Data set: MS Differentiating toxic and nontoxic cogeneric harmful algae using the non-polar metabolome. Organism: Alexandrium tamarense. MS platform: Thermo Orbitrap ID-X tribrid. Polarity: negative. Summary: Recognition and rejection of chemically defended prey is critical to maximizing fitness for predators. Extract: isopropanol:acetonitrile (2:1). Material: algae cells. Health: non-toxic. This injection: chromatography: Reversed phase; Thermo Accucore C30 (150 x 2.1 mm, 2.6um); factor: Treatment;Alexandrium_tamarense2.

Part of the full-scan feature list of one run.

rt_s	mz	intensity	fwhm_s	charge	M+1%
146	808.522	2.4e5	3	-	-
146	728.450	2.2e5	3	-	-
146	737.409	1.5e5	4	-	-
146	679.515	1.5e5	12	-	-
146	611.489	1.5e5	3	-	-
146	709.526	1.4e5	4	-	-
146	849.501	3.9e5	7	1	58
146	793.457	2.5e5	6	1	59
146	795.470	2.0e5	6	-	-
146	1005.543	1.8e5	4	-	-
146	555.462	1.7e5	5	-	-
146	689.403	1.6e5	2	-	-
147	438.267	3.7e5	5	-	-
147	665.406	3.0e5	6	1	67
147	721.453	2.8e5	16	-	-
147	803.474	2.8e5	14	-	-
147	455.211	2.6e5	2	-	-
147	835.533	2.3e5	3	-	-
147	962.568	2.2e5	4	-	-
147	909.578	2.2e5	12	-	-
147	831.490	2.1e5	3	1	63
147	677.427	2.0e5	5	-	-
147	653.500	2.0e5	7	-	-
147	655.360	1.9e5	2	-	-
147	862.569	1.8e5	4	-	-
147	461.324	1.7e5	2	-	-
147	665.355	1.6e5	6	-	-
147	842.564	1.5e5	3	-	-
147	981.177	1.5e5	2	-	-
147	962.932	3.7e5	8	-	-
147	621.377	3.2e5	4	1	51
147	558.310	3.2e5	3	-	-
147	925.476	2.9e5	6	-	-
147	591.365	2.8e5	3	-	-
147	653.344	2.7e5	3	-	-
147	1255.870	2.4e5	3	1	70
147	474.344	1.7e5	3	-	-
147	536.360	1.6e5	3	-	-
147	825.443	1.6e5	3	-	-
147	871.554	1.5e5	7	-	-
147	617.380	1.2e5	2	-	-
147	577.357	1.2e5	4	-	-
148	1073.544	3.4e5	3	1	90
148	881.575	1.5e5	4	-	-
148	355.019	1.3e5	12	-	-
148	423.007	1.1e5	11	-	-
148	192.989	1.1e5	10	-	-
148	441.203	4.6e5	4	1	32
148	842.527	2.3e5	8	1	62
148	869.574	1.9e5	4	-	-
148	929.359	1.6e5	2	-	-
148	825.548	1.5e5	4	-	-
148	709.411	1.4e5	7	-	-
148	851.528	1.2e5	3	-	-
149	755.470	6.0e5	3	1	44
149	903.526	3.1e5	4	-	-
149	405.268	2.5e5	5	-	-
149	1860.093	2.4e5	5	1	120
149	465.302	2.0e5	2	-	-
149	1465.970	1.9e5	40	-	-
149	989.486	1.9e5	5	1	53
149	905.579	1.6e5	4	-	-
149	613.411	1.6e5	4	-	-
149	622.372	1.3e5	3	-	-
149	671.453	1.2e5	2	-	-
149	291.008	1.2e5	10	-	-
149	932.590	5.8e5	7	1	68
149	952.545	5.2e5	4	2	89
149	703.443	4.0e5	10	-	-
149	832.558	3.9e5	7	1	64
149	899.517	3.0e5	6	1	58
149	857.575	2.4e5	4	1	41
149	929.542	2.0e5	7	2	103
149	259.002	1.9e5	6	-	-
149	930.574	1.9e5	6	1	73
149	485.349	1.8e5	6	-	-
149	778.496	1.5e5	3	-	-
149	804.527	1.2e5	3	-	-
150	631.396	4.7e5	3	1	36
150	845.471	2.9e5	4	1	68
150	654.377	2.7e5	3	-	-
150	913.601	1.2e5	5	-	-
150	914.604	1.2e5	2	-	-
151	423.348	4.1e5	8	1	32
151	727.444	1.9e5	11	-	-
151	513.381	1.8e5	4	-	-
151	830.543	1.6e5	4	-	-
151	659.391	1.2e5	12	-	-
151	595.385	1.2e5	7	-	-
151	455.014	1.1e5	14	-	-
151	657.354	6.5e5	3	1	27
151	564.354	6.0e5	4	1	30
151	667.421	5.4e5	7	1	29
151	325.275	4.8e5	7	1	23
151	744.454	3.5e5	4	1	63
151	518.326	3.0e5	3	-	-
151	299.099	2.8e5	11	-	-
151	742.444	2.8e5	3	1	48
151	311.259	2.8e5	3	-	-
151	581.478	2.5e5	11	-	-
